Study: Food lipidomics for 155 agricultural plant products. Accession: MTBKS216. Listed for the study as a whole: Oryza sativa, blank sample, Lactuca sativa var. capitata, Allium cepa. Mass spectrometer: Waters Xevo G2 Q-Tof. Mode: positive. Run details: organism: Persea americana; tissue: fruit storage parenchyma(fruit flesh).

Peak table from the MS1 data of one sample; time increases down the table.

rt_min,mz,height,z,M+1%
0.08,167.1023,5.2e2,-,-
0.09,146.9802,7.4e2,-,-
0.09,171.1423,7.2e2,-,-
0.10,188.9518,6.9e2,-,-
0.10,199.1686,3.6e2,-,-
0.11,170.1278,1.2e3,-,-
0.11,279.1570,5.8e2,-,-
0.11,114.0952,6.6e2,-,-
0.12,391.2865,4.2e2,-,-
0.13,195.1225,4.7e2,-,-
0.13,164.9174,4.4e2,-,-
0.13,251.1863,3.5e2,-,-
0.14,171.1447,1.1e3,-,-
0.14,172.1506,3.5e2,-,-
0.15,103.9564,3.8e2,-,-
0.15,163.1327,4.7e2,-,-
0.16,188.9591,1.6e3,-,-
0.17,228.1967,1.5e3,-,-
0.17,125.9334,3.3e2,-,-
0.17,146.9832,7.8e2,-,-
0.18,213.1813,3.8e2,-,-
0.18,139.0475,3.5e2,-,-
0.19,142.9374,5.6e2,-,-
0.19,199.1718,4.4e2,-,-
0.19,137.9860,3.1e2,-,-
0.21,149.0251,3.1e2,-,-
0.23,146.9812,7.8e2,-,-
0.23,249.0374,4.0e3,-,-
0.23,251.0501,1.6e3,-,-
0.23,180.1041,4.6e2,-,-
0.24,184.0800,5.5e2,-,-
0.24,365.0633,3.5e3,-,-
0.24,184.0858,1.1e3,-,-
0.24,139.0573,5.8e2,-,-
0.24,199.1733,4.9e2,-,-
0.24,129.1045,4.8e2,-,-
0.24,213.0945,4.6e2,-,-
0.24,381.0822,4.3e2,-,-
0.24,134.1163,3.6e2,-,-
0.24,283.1178,3.6e2,-,-
0.24,279.1606,3.3e2,-,-
0.25,262.0879,2.7e3,-,-
0.25,246.1147,6.2e2,-,-
0.25,119.0888,4.3e2,-,-
0.25,170.0652,3.5e2,-,-
0.25,579.1580,7.5e2,-,-
0.25,137.0638,5.4e2,-,-
0.25,242.0850,4.0e2,-,-
0.26,195.1227,2.4e3,-,-
0.26,229.0391,1.3e3,-,-
0.26,180.0999,1.2e3,-,-
0.26,228.0971,1.0e3,-,-
0.26,156.0446,9.2e2,-,-
0.26,263.0877,5.6e2,-,-
0.26,213.0994,4.6e2,-,-
0.26,140.0719,4.4e2,-,-
0.26,145.0490,3.6e2,-,-
0.26,104.1081,2.4e3,1,9
0.26,210.0990,1.6e3,-,-
0.26,275.0559,1.1e3,-,-
0.26,225.1287,1.1e3,-,-
0.26,173.0807,1.0e3,-,-
0.26,189.0542,9.1e2,-,-
0.26,217.1057,4.5e2,-,-
0.26,277.0714,4.2e2,-,-
0.26,129.0535,3.6e2,-,-
0.26,133.0863,3.4e2,-,-
0.26,195.1249,2.3e3,-,-
0.26,151.0965,2.2e3,-,-
0.26,157.0849,1.9e3,-,-
0.26,132.1024,1.8e3,-,-
0.26,170.0824,1.6e3,-,-
0.26,165.0569,1.2e3,-,-
0.26,116.0716,1.1e3,-,-
0.26,196.0731,7.3e2,-,-
0.26,367.1976,6.8e2,-,-
0.26,205.0974,4.7e2,-,-
0.26,143.0846,3.9e2,-,-
0.26,150.0584,3.9e2,-,-
0.26,142.0878,3.2e2,-,-
0.27,242.1154,1.6e3,-,-
0.27,121.0654,1.5e3,-,-
0.27,341.1296,7.8e2,-,-
0.27,160.1354,6.4e2,-,-
0.27,195.0657,5.5e2,-,-
0.27,170.0679,5.5e2,-,-
0.27,123.0576,4.2e2,-,-
0.27,191.0814,3.5e2,-,-
0.27,182.1915,3.1e2,-,-
0.28,130.1599,3.7e3,1,9
0.28,291.0480,2.5e3,-,-
0.28,141.0910,1.5e3,-,-
0.28,275.0739,1.5e3,-,-
0.28,166.0868,1.4e3,-,-
0.28,177.0555,1.1e3,-,-
0.28,309.1058,9.6e2,-,-
0.28,117.0932,7.9e2,-,-
0.28,241.1538,7.7e2,-,-
0.28,291.0853,7.6e2,-,-
0.28,144.1034,7.1e2,-,-
0.28,180.1042,7.0e2,-,-
0.28,333.1705,6.3e2,-,-
0.28,235.1833,5.1e2,-,-
0.28,240.0987,4.8e2,-,-
0.28,160.0775,4.3e2,-,-
0.28,107.0708,4.2e2,-,-
0.28,152.0704,3.6e2,-,-
0.28,263.0173,3.4e2,-,-
0.29,343.1524,1.9e3,-,-
0.29,349.0845,1.8e3,-,-
0.29,194.1176,1.7e3,-,-
0.29,240.1582,1.5e3,-,-
0.29,156.1055,1.5e3,-,-
0.29,159.1072,1.2e3,-,-
0.29,135.1018,1.2e3,-,-
0.29,235.0789,1.0e3,-,-
0.29,160.1319,7.9e2,-,-
0.29,117.0906,7.6e2,-,-
0.29,251.0588,7.5e2,-,-
0.29,174.1115,7.5e2,-,-
0.29,379.1040,7.0e2,-,-
0.29,127.0765,5.9e2,-,-
0.29,325.1621,5.9e2,-,-
0.29,135.0815,5.4e2,-,-
0.29,142.1242,4.4e2,-,-
0.29,169.0871,4.3e2,-,-
0.29,183.1877,3.3e2,-,-
0.30,327.1752,2.4e3,-,-
0.30,349.0912,2.1e3,-,-
0.30,138.0931,1.7e3,-,-
0.30,152.1088,1.2e3,-,-
0.30,223.0596,1.0e3,-,-
0.30,327.1189,9.8e2,-,-
0.30,196.0972,8.4e2,-,-
0.30,109.1024,5.8e2,-,-
0.30,327.2318,3.7e2,-,-
0.31,298.0986,1.7e3,-,-
0.31,193.1243,1.4e3,-,-
0.31,215.1600,1.3e3,-,-
0.31,283.1494,1.2e3,-,-
0.31,114.0918,1.1e3,-,-
0.31,238.1457,8.5e2,-,-
0.31,299.1398,7.0e2,-,-
0.31,169.1223,6.8e2,-,-
0.31,344.2064,5.7e2,-,-
0.31,183.1034,5.3e2,-,-
0.31,156.0775,4.5e2,-,-
0.31,165.1274,3.8e2,-,-
0.31,125.0970,3.6e2,-,-
0.31,147.0757,3.5e2,-,-
0.31,195.0608,3.4e2,-,-
0.32,216.1616,4.0e3,-,-
0.32,295.1513,3.4e3,-,-
0.32,186.1490,3.1e3,-,-
0.32,184.1346,2.8e3,-,-
0.32,211.1336,2.7e3,-,-
0.32,181.1225,1.8e3,-,-
0.32,202.1435,1.5e3,-,-
0.32,183.1354,1.2e3,-,-
0.32,190.9563,8.6e2,-,-
0.32,199.1364,8.1e2,-,-
0.32,306.1957,5.5e2,-,-
0.34,290.1964,2.9e3,-,-
0.34,249.1474,1.5e3,-,-
0.34,207.1376,1.0e3,-,-
0.34,209.1542,1.0e3,-,-
0.34,144.9771,1.0e3,-,-
0.34,201.1654,9.8e2,-,-
0.34,325.2452,7.7e2,-,-
0.34,378.2436,7.6e2,-,-
0.34,251.1878,7.4e2,-,-
0.34,341.2449,6.0e2,-,-
0.34,237.1494,5.7e2,-,-
0.34,253.1748,5.6e2,-,-
0.34,258.1757,4.5e2,-,-
0.36,221.1560,2.1e3,-,-
0.36,385.3003,1.5e3,-,-
0.36,255.1610,1.4e3,-,-
0.36,265.1444,1.4e3,-,-
0.36,353.2817,9.7e2,-,-
0.36,219.1403,7.0e2,-,-
0.36,223.1296,5.0e2,-,-
0.36,285.1635,4.1e2,-,-
0.36,197.1141,3.9e2,-,-
0.36,213.1145,3.9e2,-,-
0.37,171.1502,1.4e3,-,-
0.37,369.2721,7.4e2,-,-
0.37,466.2610,5.1e2,-,-
0.38,179.1463,8.5e2,-,-
0.38,383.2899,7.5e2,-,-
0.38,146.9800,6.4e2,-,-
0.38,219.1786,5.0e2,-,-
0.38,341.1851,4.5e2,-,-
0.38,415.3114,3.6e2,-,-
0.40,397.3046,2.7e3,1,27
0.40,267.1780,1.3e3,-,-
0.40,409.2589,8.4e2,-,-
0.40,297.2058,7.0e2,-,-
0.40,279.1551,4.6e2,-,-
0.40,161.1342,4.5e2,-,-
0.42,235.1707,3.5e3,-,-
0.42,317.2485,2.2e3,-,-
0.42,454.2846,1.5e3,-,-
0.42,295.1835,9.3e2,-,-
0.42,413.2879,7.2e2,-,-
0.42,282.1436,6.3e2,-,-
0.43,333.2415,2.6e3,-,-
0.43,233.1549,1.9e3,-,-
0.43,335.2542,1.8e3,-,-
0.43,462.3099,1.4e3,-,-
0.43,444.2943,1.2e3,-,-
0.43,395.2769,1.2e3,-,-
0.43,467.2599,1.1e3,-,-
0.43,367.2920,5.8e2,-,-
0.43,311.1859,5.2e2,-,-
0.45,451.2666,3.7e3,1,31
0.45,335.2591,2.1e3,-,-
0.45,411.2761,1.9e3,-,-
0.45,393.2657,1.5e3,-,-
0.45,349.2400,7.2e2,-,-
0.45,412.2735,6.1e2,-,-
0.45,460.3398,5.5e2,-,-
0.46,446.3097,3.8e3,1,28
0.46,464.3128,1.7e3,-,-
0.46,250.1827,1.4e3,-,-
0.46,469.2861,8.6e2,1,50
0.46,351.2541,8.6e2,-,-
0.46,325.2445,8.3e2,-,-
0.46,251.1614,7.7e2,-,-
0.46,313.2145,6.7e2,-,-
0.46,311.2545,6.1e2,-,-
0.46,460.2817,5.2e2,-,-
0.46,382.3162,4.3e2,-,-
0.46,467.2346,4.2e2,-,-
0.47,211.1704,2.4e3,-,-
0.47,464.3215,1.5e3,-,-
0.47,369.2650,7.1e2,-,-
0.47,129.1024,6.4e2,-,-
0.47,343.2486,4.9e2,-,-
0.47,367.2492,4.9e2,-,-
0.47,149.0251,3.9e2,-,-
0.47,391.2932,3.8e2,-,-
0.47,215.1681,3.2e2,-,-
0.47,435.2869,3.2e2,-,-
0.49,193.1598,2.1e3,-,-
0.49,353.2716,9.2e2,-,-
0.49,296.2126,8.6e2,-,-
0.49,207.1764,4.3e2,-,-
0.49,395.3265,3.2e2,-,-
0.50,250.1785,1.6e3,-,-
0.50,175.1497,1.2e3,-,-
0.50,258.2061,6.2e2,-,-
0.50,347.2239,3.4e2,-,-
0.50,469.2959,3.2e2,-,-
0.50,213.1489,6.3e2,-,-
0.50,271.2182,5.2e2,-,-
0.50,391.2812,5.1e2,-,-
0.50,240.1992,4.9e2,-,-
0.50,230.2075,4.5e2,-,-
0.51,325.2383,8.2e2,-,-
0.51,240.1927,4.4e2,-,-
0.51,394.2585,4.2e2,-,-
0.51,257.1780,4.1e2,-,-
0.51,255.1948,3.5e2,-,-
0.52,365.2295,4.8e2,-,-
0.52,111.0910,3.8e2,-,-
0.53,297.2160,5.8e2,-,-
0.54,355.2794,7.8e2,-,-
0.54,425.3361,7.0e2,-,-
0.54,351.2512,5.7e2,-,-
0.54,476.3260,4.0e2,-,-
0.54,350.2386,3.7e2,-,-
0.54,203.1458,3.1e2,-,-
0.55,146.9825,7.4e2,-,-
0.55,267.1949,6.9e2,-,-
0.55,337.2706,5.1e2,-,-
0.55,316.2312,4.7e2,-,-
0.55,237.1874,3.9e2,-,-
0.55,139.0417,3.5e2,-,-
0.55,299.2382,3.1e2,-,-
0.55,313.2443,7.1e2,-,-
0.55,434.2622,7.0e2,-,-
0.55,211.1766,4.7e2,-,-
0.56,395.2815,1.2e3,-,-
0.56,462.3050,1.2e3,-,-
0.56,331.2282,9.8e2,-,-
0.56,365.2365,6.0e2,-,-
0.56,394.2661,5.5e2,-,-
0.56,490.3403,5.3e2,-,-
0.56,297.2266,6.9e2,-,-
0.56,488.3400,5.1e2,-,-
0.56,402.3244,4.2e2,-,-
0.56,277.1880,3.4e2,-,-
0.57,409.2518,1.1e3,-,-
0.57,428.2956,1.2e3,-,-
0.57,349.2343,7.4e2,-,-
0.57,353.2289,4.8e2,-,-
0.57,369.2718,3.9e2,-,-
0.58,433.2585,1.4e3,-,-
0.58,195.1342,1.2e3,-,-
0.58,242.2117,9.4e2,-,-
0.58,391.2829,3.9e2,-,-
0.58,410.2727,3.3e2,-,-
0.58,462.3264,1.2e3,-,-
0.58,313.2279,6.5e2,-,-
0.58,255.2101,5.3e2,-,-
0.58,387.2797,5.2e2,-,-
0.58,379.2838,3.7e2,-,-
0.58,469.3232,3.4e2,-,-
0.58,329.0032,3.4e2,-,-
0.58,267.1926,3.3e2,-,-
0.58,190.9587,1.4e3,-,-
0.58,460.2808,5.0e2,-,-
0.58,371.2849,4.6e2,-,-
0.59,144.9834,1.9e3,-,-
0.59,462.2975,1.1e3,-,-
0.59,351.2468,8.6e2,-,-
0.59,385.2665,5.3e2,-,-
0.59,377.2776,4.4e2,-,-
0.59,204.1376,1.0e3,-,-
0.59,349.2400,9.5e2,-,-
0.59,229.1936,5.0e2,-,-
0.60,315.2310,2.2e3,-,-
0.60,402.2845,6.1e2,-,-
0.60,453.2882,5.9e2,-,-
0.60,219.1784,4.3e2,-,-
0.60,412.2761,4.2e2,-,-
0.60,141.0901,3.7e2,-,-
0.60,369.2675,3.4e2,-,-
0.60,416.2956,3.2e2,-,-
0.60,197.1553,3.1e2,-,-
0.61,393.2620,3.2e3,-,-
0.61,333.2418,1.8e3,-,-
0.61,388.2898,5.0e2,-,-
0.61,237.1913,3.1e2,-,-
0.61,254.2125,3.7e3,-,-
0.61,318.2516,7.0e2,-,-
0.61,247.2032,5.4e2,-,-
0.61,377.2638,5.3e2,-,-
0.61,185.1571,4.5e2,-,-
0.61,332.2270,3.5e2,-,-
0.61,487.3276,3.1e2,-,-
0.62,367.2480,2.0e3,1,30
0.62,171.1403,3.8e2,-,-
0.62,409.3510,3.4e2,-,-
0.62,272.2225,3.2e3,-,-
0.62,249.2226,1.6e3,-,-
0.62,353.2674,1.6e3,-,-
0.62,407.2409,1.1e3,-,-
0.62,307.2216,1.0e3,-,-
0.62,439.3503,6.9e2,-,-
0.62,396.2860,5.6e2,-,-
0.62,294.2043,5.3e2,-,-
0.62,314.2320,3.3e2,-,-
0.63,249.2200,1.5e3,-,-
0.63,373.2936,7.1e2,-,-
0.63,316.2326,7.1e2,-,-
0.63,327.2559,5.9e2,-,-
0.63,237.1794,4.3e2,-,-
0.63,381.2993,3.6e2,-,-
0.63,367.2459,2.5e3,-,-
0.63,375.2475,8.8e2,-,-
0.63,439.3549,7.1e2,-,-
0.63,269.2029,5.3e2,-,-
0.63,388.3159,4.7e2,-,-
0.63,211.1256,4.5e2,-,-
0.63,307.2350,3.9e2,-,-
0.63,310.2448,3.3e2,-,-
0.63,203.1762,3.2e2,-,-
0.63,375.2537,7.4e2,-,-
0.63,413.2935,6.5e2,-,-
0.63,267.1631,4.6e2,-,-
0.63,149.0610,3.4e2,-,-
0.63,297.2443,3.3e2,-,-
0.64,167.1430,1.2e3,-,-
0.64,146.9814,7.2e2,-,-
0.64,195.1267,6.7e2,-,-
0.64,394.2592,6.2e2,-,-
0.64,253.1803,4.4e2,-,-
0.64,450.2491,3.7e2,-,-
0.64,351.2605,3.6e2,-,-
0.64,325.2367,1.4e3,-,-
0.64,397.2989,5.6e2,-,-
0.64,251.1874,4.4e2,-,-
0.64,427.2618,4.2e2,-,-
0.64,426.2852,4.1e2,-,-
0.65,170.1296,1.5e3,-,-
0.65,217.1583,1.2e3,-,-
0.65,293.2408,9.4e2,-,-
0.65,129.1049,4.8e2,-,-
0.65,472.3678,4.2e2,-,-
0.65,369.2632,4.2e2,-,-
0.65,416.3020,4.0e2,-,-
0.65,297.2193,3.9e2,-,-
0.65,219.1746,9.2e2,-,-
0.65,255.2199,6.1e2,-,-
0.65,267.1857,6.1e2,-,-
0.65,356.2902,3.7e2,-,-
0.65,371.2811,3.5e2,-,-
0.66,147.1176,6.2e2,-,-
